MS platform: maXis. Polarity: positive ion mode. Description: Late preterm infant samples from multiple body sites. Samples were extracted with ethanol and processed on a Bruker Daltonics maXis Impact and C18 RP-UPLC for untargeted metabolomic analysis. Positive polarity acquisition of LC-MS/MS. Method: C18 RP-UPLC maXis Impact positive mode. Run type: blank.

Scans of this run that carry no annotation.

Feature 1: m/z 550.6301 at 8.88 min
298.3457	40
550.6272	999

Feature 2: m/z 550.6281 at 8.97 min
298.3498	48
337.1046	37
550.6283	999

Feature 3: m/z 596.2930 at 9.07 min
282.2812	28
441.2133	17
497.2798	35
498.2881	9
594.5287	8
596.2941	999

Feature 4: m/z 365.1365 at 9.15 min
243.0930	47
365.1358	999

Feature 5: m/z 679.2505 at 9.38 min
337.1049	572
338.1072	134
365.1358	999
366.1393	298
677.4827	44

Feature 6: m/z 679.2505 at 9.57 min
337.1039	469
338.1103	125
365.1363	999
366.1385	287
367.1206	46
677.4720	56

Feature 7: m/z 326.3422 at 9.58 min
116.9733	96
118.9676	72
210.8843	99
228.8928	75
233.9004	221
235.8953	102
238.8804	59
240.8706	48
246.9063	83
251.9121	153
252.9117	76
253.9048	71
256.8906	97
258.8866	64
261.8943	119
263.8908	76
284.3326	99
326.3435	999

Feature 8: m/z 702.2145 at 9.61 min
167.0555	98
223.0633	447
225.0434	165
281.0533	107
285.0103	314
297.0827	107
299.0616	520
300.0610	147
355.0699	999
356.0710	366
357.0701	196
359.0290	404
360.0276	149
361.0291	94
371.0998	314
372.1027	87
429.0876	202
430.0898	110

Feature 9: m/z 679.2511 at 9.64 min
337.1044	588
338.1060	112
365.1367	999
366.1386	162
367.1379	39

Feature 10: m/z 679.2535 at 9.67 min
310.3141	44
337.1060	412
338.1077	114
365.1356	999
366.1402	205
367.1493	58

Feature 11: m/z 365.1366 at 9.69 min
284.2968	224
365.1374	999

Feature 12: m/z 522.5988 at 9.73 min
184.0752	49
507.4114	79
522.5979	999

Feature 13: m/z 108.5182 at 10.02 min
57.9389	764
88.0066	764
92.9487	392
97.0098	658
101.9517	387
106.0154	999

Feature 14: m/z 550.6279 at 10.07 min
296.2577	16
547.3918	18
550.6303	999

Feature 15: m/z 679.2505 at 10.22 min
337.1046	467
338.1020	114
365.1358	999
366.1409	268
677.4693	41

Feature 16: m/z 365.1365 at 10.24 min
312.3286	44
365.1363	999

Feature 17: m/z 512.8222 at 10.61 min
115.9657	62
189.0084	54
253.2641	140
254.2485	881
255.2506	271
256.2566	66
271.2739	128
281.2966	118
282.2797	999
283.2817	312
299.3063	84
308.8101	65
310.3103	56
318.7937	114
336.8056	228
381.8036	165
408.7915	68
426.7960	163

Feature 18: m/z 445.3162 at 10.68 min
179.0693	66
389.1677	49
443.3323	223
445.3150	999

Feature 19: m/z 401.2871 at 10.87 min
115.9637	275
116.9701	189
117.9594	160
133.9744	187
135.9700	109
149.9875	80
283.2642	85
331.9558	59
373.9664	68
399.3058	309
401.2872	999

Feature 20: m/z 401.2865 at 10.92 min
105.0320	60
115.9637	313
116.9711	150
117.9598	169
118.9654	58
133.9751	316
283.2618	62
310.3113	59
373.9612	62
382.4077	81
399.3085	309
401.2891	999

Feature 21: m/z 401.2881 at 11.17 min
115.9642	431
116.9744	174
117.9612	308
118.9672	64
119.9585	62
131.9742	83
133.9741	229
135.9717	53
151.9806	69
283.2616	64
310.3115	85
317.9855	75
373.9648	71
399.3106	345
401.2870	999

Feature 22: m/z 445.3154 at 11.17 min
133.9767	51
315.0975	68
389.1707	60
443.3311	229
445.3127	999

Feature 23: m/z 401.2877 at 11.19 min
92.9471	64
95.0864	84
115.9646	433
116.9730	107
117.9588	218
118.9661	83
133.9758	228
135.9717	94
149.9870	117
151.9805	52
177.9805	79
247.9326	65
331.9593	52
337.9909	79
357.9927	53
373.9655	71
399.3107	334
401.2865	999

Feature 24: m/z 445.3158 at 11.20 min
115.9662	45
389.1682	45
443.3296	222
445.3125	999

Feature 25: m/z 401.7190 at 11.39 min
115.9640	473
116.9730	330
117.9588	251
133.9735	355
147.1174	148
191.1448	136
248.0696	364
264.1060	252
271.1117	170
278.0792	122
324.6505	217
329.0408	168
352.6793	999
353.1815	473
353.6744	254
354.1797	263
354.6790	134
399.3097	267

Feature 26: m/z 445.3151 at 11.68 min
115.9635	51
179.0661	55
259.0356	63
443.2617	55
443.3367	229
445.3137	999

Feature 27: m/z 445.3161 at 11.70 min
115.9647	50
443.3352	179
445.3111	999

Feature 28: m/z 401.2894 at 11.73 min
115.9642	210
116.9715	89
117.9592	85
118.9666	50
133.9736	174
332.9344	41
399.3119	208
401.2873	999

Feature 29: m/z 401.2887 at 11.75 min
115.9641	277
116.9711	122
117.9609	146
118.9650	85
131.9744	46
133.9736	191
135.9720	54
316.9838	50
399.3069	326
401.2878	999

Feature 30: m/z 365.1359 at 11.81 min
243.0993	93
365.1356	999
